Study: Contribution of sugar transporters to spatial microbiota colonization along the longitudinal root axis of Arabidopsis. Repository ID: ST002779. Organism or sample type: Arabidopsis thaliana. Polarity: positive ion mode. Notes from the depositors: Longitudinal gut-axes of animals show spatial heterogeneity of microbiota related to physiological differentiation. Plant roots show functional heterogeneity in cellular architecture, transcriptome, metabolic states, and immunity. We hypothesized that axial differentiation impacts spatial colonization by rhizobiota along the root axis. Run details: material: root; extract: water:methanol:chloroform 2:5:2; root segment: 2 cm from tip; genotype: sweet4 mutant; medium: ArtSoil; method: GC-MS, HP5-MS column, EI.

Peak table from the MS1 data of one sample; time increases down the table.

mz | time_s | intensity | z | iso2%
307.1 | 1197 | 2.6e3 | 1 | 25
161.0 | 1197 | 2.5e3 | - | -
266.0 | 1197 | 2.5e3 | - | -
349.1 | 1197 | 1.5e3 | 1 | -
202.0 | 1197 | 1.5e3 | - | -
228.0 | 1197 | 1.2e3 | - | -
275.0 | 1197 | 1.2e3 | - | -
154.0 | 1197 | 1.2e3 | - | -
143.0 | 1197 | 9.5e3 | 1 | -
259.1 | 1197 | 9.2e3 | 1 | 12
155.0 | 1197 | 9.0e3 | - | -
305.1 | 1197 | 7.7e3 | - | -
332.1 | 1197 | 7.0e3 | - | -
321.1 | 1197 | 6.9e3 | 1 | 25
215.1 | 1197 | 6.8e3 | - | -
345.1 | 1197 | 6.5e3 | - | -
206.1 | 1197 | 6.5e3 | - | -
145.0 | 1197 | 6.3e3 | - | -
291.1 | 1197 | 6.3e3 | - | -
333.1 | 1197 | 5.8e3 | 1 | 25
339.0 | 1197 | 4.7e3 | 1 | -
347.1 | 1197 | 4.6e3 | 1 | -
163.0 | 1197 | 4.2e3 | 1 | -
177.0 | 1197 | 4.1e3 | - | -
246.1 | 1197 | 4.1e3 | - | -
233.1 | 1197 | 4.0e3 | - | -
399.0 | 1197 | 3.8e3 | - | -
241.1 | 1197 | 3.8e3 | - | -
81.0 | 1197 | 3.6e3 | - | -
227.1 | 1197 | 3.5e3 | - | -
435.2 | 1197 | 3.3e3 | - | -
417.0 | 1197 | 3.2e3 | 1 | 16
142.0 | 1197 | 3.2e3 | - | -
141.0 | 1197 | 3.1e3 | - | -
116.0 | 1197 | 3.0e3 | - | -
87.0 | 1197 | 3.0e3 | - | -
460.9 | 1197 | 3.0e3 | 1 | -
403.0 | 1197 | 3.0e3 | 1 | -
248.9 | 1197 | 2.9e3 | - | -
317.1 | 1197 | 2.9e3 | - | -
175.0 | 1197 | 2.7e3 | - | -
280.1 | 1197 | 2.6e3 | - | -
153.0 | 1197 | 2.6e3 | - | -
173.0 | 1197 | 2.5e3 | - | -
292.1 | 1197 | 2.4e3 | - | -
201.0 | 1197 | 2.3e3 | - | -
242.1 | 1197 | 2.1e3 | - | -
318.1 | 1197 | 2.1e3 | - | -
235.0 | 1197 | 1.8e3 | 1 | -
289.1 | 1197 | 1.8e3 | - | -
270.1 | 1197 | 1.6e3 | - | -
187.0 | 1197 | 1.5e3 | - | -
99.0 | 1197 | 1.5e3 | - | -
277.1 | 1197 | 1.5e3 | - | -
285.0 | 1197 | 1.4e3 | 1 | -
234.0 | 1197 | 1.3e3 | - | -
464.1 | 1197 | 1.3e3 | - | -
374.1 | 1197 | 1.3e3 | - | -
225.0 | 1197 | 1.2e3 | - | -
415.0 | 1198 | 1.1e4 | 1 | -
401.0 | 1198 | 9.9e3 | 1 | -
327.0 | 1198 | 8.7e3 | 1 | -
203.1 | 1198 | 8.2e3 | - | -
265.0 | 1198 | 7.1e3 | - | -
505.1 | 1198 | 7.0e3 | 1 | 19
325.0 | 1198 | 7.0e3 | 1 | -
247.1 | 1198 | 4.9e3 | 1 | -
450.2 | 1198 | 4.7e3 | - | -
306.1 | 1198 | 4.6e3 | - | -
232.1 | 1198 | 4.4e3 | - | -
183.0 | 1198 | 4.2e3 | - | -
293.1 | 1198 | 3.6e3 | - | -
199.0 | 1198 | 3.5e3 | 1 | -
115.0 | 1198 | 3.4e3 | - | -
255.0 | 1198 | 3.3e3 | - | -
346.1 | 1198 | 3.2e3 | - | -
489.1 | 1198 | 3.1e3 | 1 | -
359.1 | 1198 | 3.1e3 | - | -
102.0 | 1198 | 2.9e3 | - | -
475.0 | 1198 | 2.8e3 | 1 | -
156.0 | 1198 | 2.6e3 | - | -
303.1 | 1198 | 2.2e3 | - | -
577.2 | 1198 | 2.2e3 | 1 | -
413.1 | 1198 | 2.2e3 | 1 | -
400.0 | 1198 | 2.1e3 | - | -
463.1 | 1198 | 2.0e3 | - | -
250.9 | 1198 | 1.9e3 | - | -
181.0 | 1198 | 1.9e3 | - | -
353.0 | 1198 | 1.8e3 | - | -
384.9 | 1198 | 1.8e3 | 1 | -
139.0 | 1198 | 1.8e3 | - | -
88.0 | 1198 | 1.5e3 | - | -
167.0 | 1198 | 1.3e3 | - | -
304.0 | 1198 | 1.3e3 | - | -
473.0 | 1198 | 1.3e3 | 1 | -
294.1 | 1198 | 1.3e3 | - | -
373.1 | 1198 | 1.3e3 | - | -
487.1 | 1198 | 1.2e3 | - | -
256.0 | 1198 | 1.2e3 | - | -
533.0 | 1198 | 1.1e3 | 1 | -
279.0 | 1198 | 5.5e3 | - | -
535.0 | 1198 | 2.1e3 | 1 | -
459.0 | 1198 | 2.0e3 | 1 | -
179.0 | 1198 | 1.4e3 | - | -
128.0 | 1198 | 1.3e3 | - | -
177.9 | 1198 | 1.2e3 | - | -
197.0 | 1198 | 3.0e3 | - | -
83.0 | 1201 | 3.3e3 | - | -
85.0 | 1201 | 3.0e3 | - | -
95.1 | 1201 | 2.6e3 | - | -
247.1 | 1201 | 2.5e3 | - | -
84.0 | 1201 | 2.4e3 | - | -
112.0 | 1201 | 2.4e3 | - | -
70.0 | 1201 | 2.2e3 | - | -
109.0 | 1201 | 1.8e3 | - | -
139.0 | 1201 | 1.7e3 | - | -
201.1 | 1201 | 6.2e3 | 1 | -
313.2 | 1201 | 3.8e3 | 1 | 21
71.0 | 1201 | 3.6e3 | - | -
329.2 | 1201 | 3.5e3 | 1 | -
111.1 | 1201 | 3.3e3 | - | -
213.1 | 1201 | 3.2e3 | 1 | -
145.0 | 1201 | 3.0e3 | - | -
98.0 | 1201 | 2.4e3 | - | -
159.0 | 1201 | 1.9e3 | - | -
172.0 | 1201 | 1.5e3 | - | -
297.1 | 1201 | 1.5e3 | - | -
123.0 | 1201 | 1.2e3 | - | -
173.0 | 1201 | 1.1e3 | - | -
246.1 | 1201 | 1.2e3 | - | -
82.0 | 1201 | 1.9e3 | - | -
228.1 | 1206 | 1.6e3 | - | -
97.0 | 1206 | 5.1e3 | - | -
145.0 | 1206 | 3.9e3 | - | -
159.1 | 1206 | 3.6e3 | - | -
70.1 | 1206 | 3.2e3 | - | -
112.1 | 1206 | 3.0e3 | - | -
113.0 | 1206 | 2.7e3 | - | -
313.2 | 1206 | 7.2e3 | 1 | 11
129.0 | 1206 | 6.3e3 | - | -
83.1 | 1206 | 5.8e3 | - | -
329.2 | 1206 | 5.8e3 | 1 | -
213.1 | 1206 | 4.1e3 | 1 | -
98.0 | 1206 | 3.7e3 | - | -
95.0 | 1206 | 3.6e3 | - | -
143.0 | 1206 | 3.1e3 | - | -
247.1 | 1206 | 3.0e3 | 1 | -
109.0 | 1206 | 2.8e3 | - | -
169.1 | 1206 | 2.7e3 | - | -
99.0 | 1206 | 2.6e3 | - | -
157.0 | 1206 | 2.6e3 | - | -
139.0 | 1206 | 2.5e3 | - | -
246.1 | 1206 | 2.5e3 | - | -
173.0 | 1206 | 2.4e3 | - | -
67.0 | 1206 | 2.4e3 | - | -
229.1 | 1206 | 2.3e3 | - | -
172.0 | 1206 | 2.1e3 | - | -
215.1 | 1206 | 1.8e3 | - | -
170.0 | 1206 | 1.6e3 | - | -
125.0 | 1206 | 1.3e3 | - | -
238.1 | 1206 | 1.3e3 | - | -
201.1 | 1206 | 8.7e3 | 1 | -
117.0 | 1206 | 7.1e3 | - | -
111.1 | 1206 | 6.2e3 | - | -
71.1 | 1206 | 5.5e3 | - | -
132.0 | 1206 | 4.6e3 | - | -
81.0 | 1206 | 3.1e3 | - | -
156.0 | 1206 | 2.7e3 | - | -
91.0 | 1206 | 2.6e3 | - | -
84.1 | 1206 | 2.6e3 | - | -
231.1 | 1206 | 2.3e3 | - | -
154.0 | 1206 | 1.7e3 | - | -
469.4 | 1206 | 1.6e3 | 1 | 14
171.0 | 1206 | 1.6e3 | - | -
137.0 | 1206 | 1.5e3 | - | -
110.0 | 1206 | 1.3e3 | - | -
68.0 | 1206 | 1.2e3 | - | -
85.1 | 1206 | 4.7e3 | - | -
82.0 | 1206 | 2.5e3 | - | -
361.2 | 1206 | 2.4e3 | - | -
123.0 | 1206 | 2.2e3 | - | -
297.2 | 1206 | 2.0e3 | - | -
386.3 | 1206 | 1.6e3 | - | -
206.1 | 1206 | 1.5e3 | - | -
116.0 | 1206 | 1.5e3 | - | -
367.3 | 1206 | 1.5e3 | 1 | -
204.1 | 1207 | 8.6e3 | - | -
185.1 | 1207 | 4.3e3 | 1 | 19
296.2 | 1207 | 1.7e3 | - | -
363.1 | 1208 | 1.1e3 | 1 | -
66.9 | 1211 | 1.6e3 | - | -
361.1 | 1215 | 1.4e3 | - | -
221.0 | 1220 | 2.9e3 | - | -
295.0 | 1220 | 1.3e3 | - | -
399.3 | 1227 | 3.5e3 | 1 | 16
377.0 | 1227 | 1.7e3 | 1 | -
203.0 | 1228 | 1.2e3 | - | -
389.1 | 1232 | 3.0e3 | - | -
179.0 | 1232 | 2.8e3 | - | -
186.9 | 1232 | 1.3e3 | - | -
310.9 | 1232 | 1.2e3 | - | -
451.1 | 1232 | 5.7e3 | 1 | 27
218.0 | 1232 | 4.4e3 | - | -
373.0 | 1232 | 3.4e3 | 1 | -
156.0 | 1232 | 2.6e3 | - | -
390.0 | 1232 | 2.1e3 | - | -
529.2 | 1232 | 1.9e3 | - | -
466.1 | 1232 | 1.8e3 | - | -
219.0 | 1232 | 1.6e3 | - | -
375.0 | 1232 | 1.3e3 | 1 | -
312.9 | 1232 | 1.2e3 | - | -
530.1 | 1232 | 1.2e3 | - | -
467.1 | 1232 | 1.9e3 | - | -
83.1 | 1234 | 6.0e3 | - | -
82.0 | 1234 | 1.9e3 | - | -
111.0 | 1234 | 1.7e3 | - | -
70.1 | 1234 | 1.1e4 | - | -
112.1 | 1234 | 1.1e4 | - | -
71.1 | 1234 | 9.2e3 | - | -
84.1 | 1234 | 4.4e3 | - | -
97.0 | 1234 | 3.7e3 | - | -
121.0 | 1234 | 1.9e3 | - | -
158.1 | 1234 | 1.8e3 | - | -
315.2 | 1234 | 1.5e3 | 1 | -
167.0 | 1234 | 1.3e3 | - | -
113.1 | 1234 | 5.7e3 | 1 | -
98.1 | 1234 | 4.3e3 | - | -
143.1 | 1234 | 3.4e3 | - | -
139.1 | 1234 | 3.2e3 | 1 | -
297.2 | 1234 | 2.8e3 | 1 | -
166.0 | 1234 | 2.2e3 | - | -
125.1 | 1234 | 2.1e3 | - | -
184.0 | 1234 | 1.8e3 | - | -
138.0 | 1234 | 1.3e3 | - | -
361.1 | 1235 | 5.9e3 | 1 | 17
203.1 | 1235 | 2.8e3 | - | -
169.0 | 1235 | 1.4e3 | - | -
271.0 | 1235 | 1.4e3 | - | -
68.0 | 1235 | 1.1e3 | - | -
157.0 | 1235 | 1.7e3 | - | -
118.0 | 1235 | 1.3e3 | - | -
117.0 | 1235 | 5.1e3 | - | -
161.0 | 1235 | 1.7e3 | - | -
116.0 | 1235 | 2.1e3 | - | -
249.0 | 1238 | 1.2e3 | - | -
128.0 | 1238 | 1.1e3 | - | -
206.1 | 1239 | 2.1e3 | - | -
205.1 | 1240 | 4.2e3 | - | -
243.0 | 1240 | 1.6e3 | - | -
219.0 | 1240 | 1.6e3 | - | -
189.0 | 1240 | 1.5e3 | - | -
494.2 | 1240 | 1.4e3 | 1 | 21
217.1 | 1240 | 8.7e3 | - | -
218.0 | 1240 | 2.6e3 | - | -
169.0 | 1240 | 2.1e3 | - | -
271.0 | 1240 | 2.0e3 | - | -
245.0 | 1240 | 1.4e3 | - | -
129.0 | 1240 | 3.3e3 | - | -
333.1 | 1240 | 1.3e3 | - | -
319.1 | 1240 | 1.2e3 | - | -
361.1 | 1243 | 2.9e3 | 1 | -
132.0 | 1243 | 2.5e3 | - | -
425.4 | 1243 | 1.7e3 | 1 | -
191.9 | 1243 | 2.2e3 | - | -
505.1 | 1244 | 7.7e3 | 1 | 18
327.0 | 1244 | 7.4e3 | 1 | -
205.0 | 1244 | 5.4e3 | - | -
145.0 | 1244 | 4.0e3 | - | -
339.0 | 1244 | 3.4e3 | - | -
250.9 | 1244 | 2.2e3 | - | -
87.0 | 1244 | 2.2e3 | - | -
219.0 | 1244 | 1.9e3 | - | -
458.9 | 1244 | 1.6e3 | - | -
340.0 | 1244 | 1.5e3 | - | -
353.0 | 1244 | 1.4e3 | - | -
490.0 | 1244 | 1.4e3 | - | -
401.0 | 1244 | 7.5e3 | 1 | -
265.0 | 1244 | 7.2e3 | 1 | -
325.0 | 1244 | 5.3e3 | 1 | -
279.0 | 1244 | 4.1e3 | - | -
399.0 | 1244 | 3.1e3 | - | -
461.0 | 1244 | 2.8e3 | 1 | -
417.0 | 1244 | 2.5e3 | 1 | -
403.0 | 1244 | 2.5e3 | - | -
329.0 | 1244 | 2.4e3 | - | -
489.1 | 1244 | 2.3e3 | - | -
280.0 | 1244 | 1.9e3 | - | -
359.0 | 1244 | 1.8e3 | 1 | -
413.0 | 1244 | 1.7e3 | - | -
400.0 | 1244 | 1.5e3 | - | -
476.0 | 1244 | 1.3e3 | - | -
487.1 | 1244 | 1.2e3 | 1 | -
415.0 | 1244 | 7.8e3 | 1 | -
475.0 | 1244 | 2.3e3 | - | -
535.0 | 1244 | 1.6e3 | 1 | -
577.2 | 1244 | 1.1e3 | - | -
476.0 | 1245 | 1.2e3 | - | -
167.0 | 1246 | 2.0e3 | - | -
204.1 | 1251 | 4.3e3 | - | -
361.1 | 1251 | 2.7e3 | 1 | -
169.0 | 1256 | 2.6e3 | - | -
196.0 | 1256 | 2.1e3 | - | -
271.0 | 1256 | 1.8e3 | 1 | -
243.0 | 1256 | 1.6e3 | - | -
361.2 | 1256 | 6.6e3 | 1 | 16
451.1 | 1259 | 4.3e3 | - | -
156.0 | 1259 | 3.9e3 | - | -
373.0 | 1259 | 2.6e3 | 1 | -
452.1 | 1259 | 2.3e3 | 1 | 14
187.0 | 1259 | 2.0e3 | - | -
389.0 | 1259 | 1.8e3 | - | -
529.1 | 1259 | 1.8e3 | - | -
467.1 | 1259 | 1.8e3 | 1 | 25
530.1 | 1259 | 1.1e3 | 1 | -
204.1 | 1262 | 4.2e3 | - | -
197.0 | 1263 | 4.4e3 | - | -
299.0 | 1263 | 1.8e3 | - | -
259.0 | 1263 | 1.5e3 | - | -
198.0 | 1263 | 1.3e3 | - | -
169.0 | 1263 | 2.0e3 | - | -
315.0 | 1263 | 1.8e3 | - | -
295.0 | 1266 | 1.6e3 | - | -
221.0 | 1266 | 3.6e3 | 1 | -
137.0 | 1266 | 1.2e3 | - | -
129.0 | 1267 | 6.2e3 | - | -
145.0 | 1267 | 4.6e3 | - | -
95.1 | 1267 | 4.5e3 | - | -
84.0 | 1267 | 2.9e3 | - | -
154.1 | 1267 | 1.8e3 | - | -
146.0 | 1267 | 1.8e3 | - | -
231.1 | 1267 | 1.6e3 | - | -
266.1 | 1267 | 1.6e3 | - | -
288.1 | 1267 | 1.3e3 | - | -
395.3 | 1267 | 1.2e3 | 1 | -
185.0 | 1267 | 1.2e3 | - | -
201.1 | 1267 | 9.4e3 | 1 | 12
117.0 | 1267 | 7.1e3 | - | -
97.0 | 1267 | 6.6e3 | - | -
111.1 | 1267 | 6.2e3 | - | -
83.1 | 1267 | 5.9e3 | - | -
247.1 | 1267 | 5.1e3 | 1 | -
85.1 | 1267 | 4.5e3 | - | -
98.0 | 1267 | 4.3e3 | - | -
70.0 | 1267 | 3.8e3 | - | -
82.0 | 1267 | 3.2e3 | - | -
112.1 | 1267 | 3.2e3 | - | -
159.0 | 1267 | 3.1e3 | 1 | -
143.0 | 1267 | 3.0e3 | - | -
139.1 | 1267 | 3.0e3 | - | -
113.0 | 1267 | 2.9e3 | - | -
109.0 | 1267 | 2.8e3 | - | -
325.2 | 1267 | 2.4e3 | 1 | -
215.1 | 1267 | 2.3e3 | - | -
123.0 | 1267 | 2.3e3 | - | -
157.0 | 1267 | 2.2e3 | - | -
172.0 | 1267 | 2.2e3 | - | -
173.0 | 1267 | 1.7e3 | - | -
171.0 | 1267 | 1.5e3 | - | -
497.4 | 1267 | 1.4e3 | 1 | -
170.0 | 1267 | 1.4e3 | - | -
228.1 | 1267 | 1.4e3 | - | -
138.0 | 1267 | 1.3e3 | - | -
341.2 | 1267 | 7.2e3 | 1 | -
71.1 | 1267 | 5.3e3 | - | -
357.3 | 1267 | 4.7e3 | 1 | -
213.1 | 1267 | 4.7e3 | 1 | -
132.0 | 1267 | 3.6e3 | - | -
99.0 | 1267 | 2.7e3 | - | -
229.1 | 1267 | 1.9e3 | - | -
246.1 | 1267 | 1.9e3 | - | -
198.0 | 1267 | 1.2e3 | - | -
356.1 | 1267 | 1.3e3 | - | -
145.1 | 1271 | 7.0e3 | - | -
70.1 | 1271 | 5.3e3 | - | -
143.0 | 1271 | 4.5e3 | 1 | -
113.1 | 1271 | 4.4e3 | - | -
231.1 | 1271 | 3.5e3 | 1 | 16
172.0 | 1271 | 3.5e3 | - | -
215.1 | 1271 | 3.0e3 | 1 | -
266.2 | 1271 | 2.3e3 | - | -
154.1 | 1271 | 2.3e3 | - | -
170.1 | 1271 | 2.3e3 | - | -
89.0 | 1271 | 1.6e3 | - | -
230.1 | 1271 | 1.5e3 | - | -
198.0 | 1271 | 1.2e3 | - | -
117.0 | 1271 | 9.0e3 | 1 | -
83.1 | 1271 | 8.3e3 | - | -
97.1 | 1271 | 8.1e3 | - | -
71.1 | 1271 | 8.1e3 | - | -
357.3 | 1271 | 7.8e3 | 1 | 11
85.1 | 1271 | 6.3e3 | - | -
98.0 | 1271 | 5.2e3 | - | -
246.1 | 1271 | 4.0e3 | - | -
139.1 | 1271 | 3.9e3 | - | -
169.1 | 1271 | 3.7e3 | - | -
229.1 | 1271 | 3.6e3 | - | -
99.1 | 1271 | 3.4e3 | - | -
173.1 | 1271 | 3.3e3 | - | -
84.0 | 1271 | 3.2e3 | - | -
123.1 | 1271 | 3.0e3 | - | -
